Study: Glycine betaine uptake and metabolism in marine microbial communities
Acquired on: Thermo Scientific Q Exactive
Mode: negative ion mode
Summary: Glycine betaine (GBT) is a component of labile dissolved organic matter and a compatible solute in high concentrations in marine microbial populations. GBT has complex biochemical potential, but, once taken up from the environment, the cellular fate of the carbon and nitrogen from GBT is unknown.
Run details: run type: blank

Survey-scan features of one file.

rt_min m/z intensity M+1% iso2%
0.67 134.035 2.3e5 - -
0.67 65.997 1.4e5 - -
0.69 91.029 5.2e5 - -
0.69 132.056 4.5e5 - -
0.69 60.979 2.2e5 - -
0.69 68.013 2.0e5 - -
0.69 111.055 1.9e5 - -
0.69 110.035 1.7e5 - -
0.69 157.051 1.7e5 - -
0.69 131.035 1.5e5 - -
0.69 173.082 1.2e5 - -
0.70 118.040 1.6e5 - -
0.72 146.965 1.7e5 - -
0.72 123.901 1.3e5 - -
0.72 72.992 9.8e4 - -
0.75 128.034 1.1e5 - -
0.75 115.039 9.5e4 - -
0.77 210.059 4.7e5 - -
0.77 92.049 1.6e5 - -
0.77 239.140 1.6e5 - -
0.77 283.629 9.9e4 - -
0.78 336.327 1.4e5 - -
0.80 228.117 2.0e5 - -
0.80 159.067 1.2e5 - -
0.83 76.969 1.8e5 - -
0.84 61.027 3.3e5 - -
0.84 87.044 3.2e5 - -
0.84 311.169 1.7e5 - -
0.84 61.005 1.5e5 - -
0.84 90.970 9.2e4 - -
0.88 136.051 3.0e5 - -
0.88 124.051 2.0e5 - -
0.89 61.010 1.6e5 - -
0.91 283.637 1.4e5 - -
0.92 82.040 5.5e5 - -
0.92 92.024 4.1e5 - -
0.92 99.019 2.4e5 - -
0.92 150.066 2.1e5 - -
0.92 105.045 1.9e5 - -
0.92 130.040 1.8e5 - -
0.92 114.019 1.6e5 - -
0.92 88.003 1.2e5 - -
0.97 146.024 1.1e5 - -
1.00 228.111 1.9e5 - -
1.00 143.915 1.4e5 - -
1.02 74.993 1.8e5 - -
1.03 138.019 1.3e5 - -
1.05 96.008 1.5e5 - -
1.05 325.185 1.3e5 - -
1.05 280.265 9.7e4 - -
1.06 193.050 2.1e5 - -
1.08 214.080 2.0e5 - -
1.09 228.106 2.1e5 - -
1.09 61.004 2.1e5 - -
1.09 80.916 1.2e5 - -
1.09 239.140 1.0e5 - -
1.11 82.029 6.3e5 - -
1.11 105.045 5.5e5 - -
1.11 163.062 5.3e5 - -
1.11 131.035 5.2e5 - -
1.11 136.051 5.1e5 - -
1.11 147.067 5.1e5 - -
1.11 133.051 4.9e5 - -
1.11 130.040 4.7e5 - -
1.11 150.066 4.5e5 - -
1.11 159.067 4.4e5 - -
1.11 81.045 4.3e5 - -
1.11 121.051 4.3e5 - -
1.11 157.051 4.0e5 - -
1.11 118.040 3.7e5 - -
1.11 95.024 3.5e5 - -
1.11 171.067 3.4e5 - -
1.11 186.078 3.2e5 - -
1.14 228.102 2.0e5 - -
1.14 336.328 1.4e5 - -
1.14 154.087 1.4e5 - -
1.21 227.202 1.3e5 - -
1.22 60.979 1.5e5 - -
1.22 138.019 1.0e5 - -
1.27 123.901 1.5e5 - -
1.35 112.985 1.5e5 - -
1.36 61.027 2.8e5 - -
1.36 228.097 2.1e5 - -
1.38 61.017 2.7e5 - -
1.39 61.002 4.4e5 - -
1.39 124.051 1.2e5 - -
1.41 60.979 2.0e5 - -
1.41 311.169 1.8e5 - -
1.41 280.265 1.0e5 - -
1.43 146.024 1.7e5 - -
1.44 178.902 1.7e5 - -
1.44 227.201 1.3e5 - -
1.47 61.010 1.5e5 - -
1.50 120.056 5.9e5 - -
1.50 82.029 5.8e5 - -
1.50 105.045 5.6e5 - -
1.50 121.051 5.0e5 - -
1.50 133.051 4.7e5 - -
1.50 136.051 4.6e5 - -
1.50 111.055 4.4e5 - -
1.50 130.040 4.3e5 - -
1.50 81.045 4.3e5 - -
1.50 68.013 4.3e5 - -
1.50 171.067 4.1e5 - -
1.50 123.055 3.8e5 - -
1.50 148.051 3.8e5 - -
1.50 150.066 3.7e5 - -
1.50 159.067 3.7e5 - -
1.50 131.035 3.6e5 - -
1.50 157.051 3.0e5 - -
1.50 118.040 3.0e5 - -
1.50 114.019 1.9e5 - -
1.50 154.087 1.2e5 - -
1.52 244.875 1.0e5 - -
1.54 239.140 1.7e5 - -
1.57 146.965 1.8e5 - -
1.58 61.027 3.3e5 - -
1.58 180.957 1.5e5 - -
1.60 63.999 1.6e5 - -
1.61 132.056 6.0e5 - -
1.65 60.967 3.7e5 - -
1.65 90.970 1.3e5 - -
1.65 115.039 9.4e4 - -
1.66 88.003 1.2e5 - -
1.68 239.140 1.0e5 - -
1.68 114.019 1.0e5 - -
1.69 339.904 4.4e5 - -
1.69 117.018 1.5e5 - -
1.69 154.087 1.1e5 - -
1.71 228.085 2.0e5 - -
1.71 281.249 1.2e5 - -
1.72 317.140 3.8e5 - -
1.72 325.184 1.9e5 - -
1.72 143.915 1.2e5 - -
1.74 60.967 5.1e5 - -
1.74 265.148 4.4e5 - -
1.74 61.017 3.9e5 - -
1.74 61.036 3.2e5 - -
1.74 214.081 2.3e5 - -
1.76 60.979 2.9e5 - -
1.76 74.993 1.5e5 - -
1.77 297.153 1.9e5 - -
1.79 311.169 2.2e5 - -
1.80 121.051 2.7e5 - -
1.80 61.005 1.8e5 - -
1.80 246.930 1.1e5 - -
1.83 165.040 1.1e5 - -
1.87 294.904 2.0e5 - -
1.87 241.144 1.9e5 - -
1.87 239.129 1.3e5 - -
1.87 166.957 9.9e4 - -
1.88 60.974 1.3e5 - -
1.90 229.144 1.5e5 - -
1.90 227.201 1.4e5 - -
1.91 91.029 5.7e5 - -
1.91 82.040 5.2e5 - -
1.91 92.024 4.9e5 - -
1.91 65.013 4.5e5 - -
1.91 145.051 4.4e5 - -
1.91 68.013 4.1e5 - -
1.91 118.992 3.3e5 - -
1.91 136.051 3.2e5 - -
1.91 134.035 2.7e5 - -
1.91 147.067 1.8e5 - -
1.91 110.035 1.8e5 - -
1.91 186.078 1.7e5 - -
1.91 95.024 1.5e5 - -
1.93 239.140 1.1e5 - -
1.94 105.045 2.4e5 - -
1.94 99.019 2.1e5 - -
1.94 215.165 1.8e5 - -
1.94 201.149 1.7e5 - -
1.94 133.051 1.6e5 - -
1.94 137.034 9.1e4 - -
1.96 334.897 1.4e5 - -
1.99 60.967 4.7e5 - -
1.99 61.017 4.3e5 - -
2.01 185.154 4.0e5 - -
2.01 187.133 3.5e5 - -
2.01 92.049 2.0e5 - -
2.01 165.019 1.0e5 - -
2.02 180.957 1.3e5 - -
2.02 154.087 1.2e5 - -
2.05 253.145 2.9e5 - -
2.05 102.055 1.2e5 - -
2.09 320.716 2.3e5 - -
2.09 114.019 1.9e5 - -
2.09 100.039 1.4e5 - -
2.10 390.848 4.5e5 - -
2.10 322.715 2.3e5 - -
2.10 227.201 1.3e5 - -
2.12 383.881 5.7e5 - -
2.12 313.750 2.4e5 - -
2.13 61.027 2.8e5 - -
2.13 169.877 2.2e5 - -
2.13 560.877 2.0e5 - -
2.13 394.844 1.8e5 - -
2.13 61.009 1.5e5 - -
2.13 165.040 1.4e5 - -
2.15 177.092 2.1e5 - -
2.15 228.079 1.9e5 - -
2.15 309.752 1.3e5 - -
2.16 392.847 5.3e5 - -
2.16 311.751 2.7e5 - -
2.16 302.786 1.9e5 - -
2.16 293.820 1.7e5 - -
2.16 63.999 1.5e5 - -
2.16 166.957 8.7e4 - -
2.18 145.051 5.3e5 - -
2.18 82.040 4.5e5 - -
2.18 65.013 3.7e5 - -
2.18 134.035 2.9e5 - -
2.18 123.055 2.6e5 - -
2.18 167.877 2.4e5 - -
2.18 61.005 2.2e5 - -
2.18 124.051 1.9e5 - -
2.18 165.019 1.6e5 - -
2.19 159.102 3.2e5 - -
2.21 121.051 2.1e5 - -
2.21 141.000 1.3e5 - -
2.24 112.985 2.2e5 - -
2.25 207.012 3.2e5 - -
2.25 61.027 3.0e5 - -
2.27 178.839 2.2e5 - -
2.30 228.076 2.0e5 - -
2.30 215.165 1.8e5 - -
2.32 178.843 4.7e5 - -
2.32 166.957 1.5e5 - -
2.32 246.930 1.3e5 - -
2.35 180.839 4.1e5 - -
2.35 185.118 1.6e5 - -
2.35 239.140 1.4e5 - -
2.36 214.080 2.8e5 - -
2.36 199.007 2.4e5 - -
2.36 163.076 1.2e5 - -
2.38 222.791 1.5e5 - -
2.38 88.003 1.2e5 - -
2.39 145.086 3.0e5 - -
2.41 61.002 4.7e5 - -
2.41 180.033 2.0e5 - -
2.41 114.019 1.1e5 - -
2.41 165.019 1.0e5 - -
2.42 146.024 1.6e5 - -
2.44 210.059 2.7e5 - -
2.44 296.142 1.3e5 - -
2.46 60.967 5.3e5 - -
2.46 179.034 1.8e5 - -
2.46 294.904 1.4e5 - -
2.47 325.186 2.2e5 - -
2.49 92.024 5.0e5 - -
2.49 136.051 4.0e5 - -
2.49 81.045 3.5e5 - -
2.49 163.062 3.5e5 - -
2.49 193.050 2.4e5 - -
2.49 173.118 2.2e5 - -
2.49 107.024 2.2e5 - -
2.49 201.149 1.8e5 - -
2.49 129.055 1.2e5 - -
2.49 111.019 7.9e4 - -
2.50 281.161 1.8e5 - -
2.50 138.019 1.4e5 - -
2.52 61.010 1.7e5 - -
2.53 87.008 9.0e4 - -
2.55 123.901 1.7e5 - -
2.55 239.140 1.6e5 - -
2.56 228.070 2.4e5 - -
2.56 154.086 2.4e5 - -
2.56 149.060 2.0e5 - -
2.56 92.049 1.7e5 - -
2.56 383.096 1.1e5 - -
2.56 157.012 1.1e5 - -
2.58 171.102 2.4e5 - -
2.59 227.202 1.8e5 - -
2.59 134.894 1.4e5 - -
2.61 163.062 3.5e5 - -
2.61 123.055 3.4e5 - -
2.61 61.027 3.1e5 - -
2.61 110.035 1.9e5 - -
2.61 165.040 1.2e5 - -
2.61 88.003 1.1e5 - -
2.62 169.008 3.1e5 - -
2.64 130.040 6.0e5 - -
2.64 118.040 5.5e5 - -
2.64 131.035 4.8e5 - -
2.64 148.051 4.3e5 - -
2.64 105.045 4.3e5 - -
2.64 147.067 4.2e5 - -
2.64 133.051 4.2e5 - -
2.64 157.051 4.2e5 - -
2.64 134.035 3.9e5 - -
2.64 149.000 3.9e5 - -
2.64 186.078 3.5e5 - -
2.64 187.133 3.4e5 - -
2.64 162.066 2.6e5 - -
2.64 124.051 1.7e5 - -
2.64 138.066 1.4e5 - -
2.66 183.102 1.8e5 - -
2.66 61.008 1.6e5 - -
2.66 80.916 9.9e4 - -
2.67 145.051 6.2e5 - -
2.67 121.051 4.2e5 - -
2.67 150.066 2.9e5 - -
2.67 99.019 2.8e5 - -
2.67 68.013 2.8e5 - -
2.67 199.097 1.4e5 - -
2.69 92.020 6.1e5 - -
2.69 93.000 5.2e5 - -
2.69 135.044 3.2e5 - -
2.69 205.159 3.0e5 - -
2.69 60.974 2.2e5 - -
2.69 114.019 1.9e5 - -
2.69 105.935 9.0e4 - -
2.70 157.086 4.4e5 - -
2.70 143.070 4.1e5 - -
2.70 159.102 3.7e5 - -
2.70 60.979 3.3e5 - -
2.70 185.082 1.6e5 - -
2.70 187.097 1.4e5 - -
2.72 178.026 3.9e5 - -
2.75 121.028 6.3e5 - -
2.75 146.965 1.3e5 - -
2.76 96.959 3.6e5 - -
2.76 63.999 1.5e5 - -
2.78 85.028 2.4e5 - -
2.78 180.957 1.8e5 - -
2.79 60.978 2.3e5 - -
2.79 243.160 1.4e5 - -
2.79 222.915 1.2e5 - -
2.79 138.066 8.9e4 - -
2.83 95.024 1.5e5 - -
2.84 74.993 2.4e5 - -
2.84 194.905 2.0e5 - -
2.84 88.003 1.1e5 - -
2.86 65.013 2.7e5 - -
2.86 111.055 1.4e5 - -
2.89 163.062 1.2e5 - -
2.92 60.980 2.8e5 - -
2.94 90.970 1.9e5 - -
2.95 61.005 1.5e5 - -
2.95 141.001 9.9e4 - -
2.97 339.904 5.4e5 - -
2.97 61.003 4.3e5 - -
2.97 61.037 1.4e5 - -
2.97 96.008 1.1e5 - -
2.98 294.904 1.8e5 - -
3.01 246.930 2.0e5 - -
3.03 120.056 3.3e5 - -
3.03 171.067 3.0e5 - -
3.03 157.051 2.6e5 - -
3.03 131.035 2.1e5 - -
3.03 162.067 1.2e5 - -
3.03 143.915 1.0e5 - -
3.06 134.035 2.2e5 - -
3.06 311.169 8.1e4 - -
3.09 129.091 1.1e5 - -
3.09 115.039 9.7e4 - -
3.11 61.007 1.5e5 - -
3.12 146.024 1.2e5 - -
3.14 239.140 9.9e4 - -
3.14 325.185 9.2e4 - -
3.19 61.017 3.7e5 - -
3.19 336.327 8.9e4 - -
3.20 60.967 6.0e5 - -
3.22 228.062 2.1e5 - -
3.22 107.024 1.3e5 - -
3.22 99.019 1.2e5 - -
3.25 311.169 1.4e5 - -
3.25 60.974 1.4e5 - -
3.28 100.039 1.4e5 - -
3.28 133.991 1.3e5 - -
3.30 213.073 1.7e5 - -
3.31 91.029 5.2e5 - -
3.31 82.040 5.0e5 - -
3.31 60.979 3.1e5 - -
3.31 95.024 1.6e5 - -
3.33 65.013 4.1e5 - -
3.33 111.055 2.9e5 - -
3.33 136.051 2.3e5 - -
3.33 81.045 1.7e5 - -
3.33 122.035 1.7e5 - -
3.33 560.877 1.0e5 - -
3.34 116.933 3.6e5 - -
3.36 121.051 4.3e5 - -
3.36 145.051 3.8e5 - -
3.36 163.062 3.3e5 - -
3.36 157.051 3.0e5 - -
3.36 133.051 3.0e5 - -
3.36 148.051 2.7e5 - -
3.36 171.067 2.6e5 - -
3.36 186.078 2.2e5 - -
3.36 147.067 1.9e5 - -
3.36 159.067 1.6e5 - -
3.37 61.027 3.2e5 - -
3.37 123.901 1.7e5 - -
3.37 99.925 1.6e5 - -
3.37 138.019 1.5e5 - -
3.37 166.957 1.0e5 - -
3.37 167.057 8.6e4 - -
3.39 61.998 2.4e5 - -
3.42 325.184 1.3e5 - -
